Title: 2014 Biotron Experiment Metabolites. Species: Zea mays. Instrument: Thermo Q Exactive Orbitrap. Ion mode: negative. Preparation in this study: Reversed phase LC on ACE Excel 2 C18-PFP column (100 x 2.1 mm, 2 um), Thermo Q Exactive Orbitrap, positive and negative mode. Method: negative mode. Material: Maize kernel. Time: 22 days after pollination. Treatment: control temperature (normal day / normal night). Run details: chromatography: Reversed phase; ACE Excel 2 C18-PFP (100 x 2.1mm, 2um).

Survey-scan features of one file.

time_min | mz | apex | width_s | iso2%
1.09 | 861.2102 | 7.2e4 | 9 | -
1.09 | 248.9602 | 5.6e4 | 3 | -
1.09 | 294.9831 | 4.3e4 | 2 | -
1.09 | 907.2145 | 3.9e4 | 4 | -
1.09 | 819.1993 | 3.3e4 | 11 | -
1.09 | 440.0775 | 6.5e4 | 7 | -
1.09 | 767.0923 | 5.4e4 | 6 | -
1.09 | 311.0509 | 5.0e4 | 5 | -
1.09 | 520.0502 | 4.4e4 | 5 | -
1.09 | 560.0860 | 4.3e4 | 5 | -
1.10 | 101.0240 | 2.7e5 | 2 | -
1.10 | 499.0913 | 1.2e5 | 14 | -
1.10 | 675.0962 | 8.3e4 | 7 | -
1.10 | 606.0743 | 5.2e4 | 3 | -
1.10 | 133.0540 | 2.7e5 | 8 | -
1.10 | 231.0118 | 3.4e4 | 4 | -
1.11 | 72.9924 | 1.3e5 | 14 | -
1.11 | 141.0305 | 4.4e4 | 5 | -
1.11 | 190.9725 | 3.1e5 | 13 | -
1.11 | 71.0131 | 2.5e5 | 1 | -
1.11 | 192.9697 | 1.2e5 | 11 | -
1.11 | 533.0888 | 8.5e4 | 11 | -
1.11 | 509.0202 | 4.7e4 | 3 | -
1.11 | 861.1642 | 4.3e4 | 2 | -
1.11 | 508.0759 | 3.3e4 | 3 | -
1.12 | 565.0984 | 3.2e5 | 13 | -
1.12 | 653.1167 | 2.4e5 | 9 | -
1.12 | 559.0817 | 1.7e5 | 12 | -
1.12 | 133.1733 | 1.3e5 | 5 | -
1.12 | 529.0496 | 1.1e5 | 9 | -
1.12 | 132.8539 | 1.1e5 | 5 | -
1.12 | 669.0809 | 7.0e4 | 5 | -
1.12 | 403.0358 | 6.9e4 | 10 | -
1.12 | 689.1750 | 5.5e4 | 3 | -
1.12 | 127.0035 | 4.6e4 | 5 | -
1.13 | 310.0490 | 2.1e5 | 11 | -
1.13 | 187.1085 | 4.3e4 | 8 | -
1.13 | 222.9097 | 4.0e4 | 2 | -
1.13 | 608.1762 | 4.0e4 | 3 | -
1.13 | 519.0478 | 1.4e5 | 14 | -
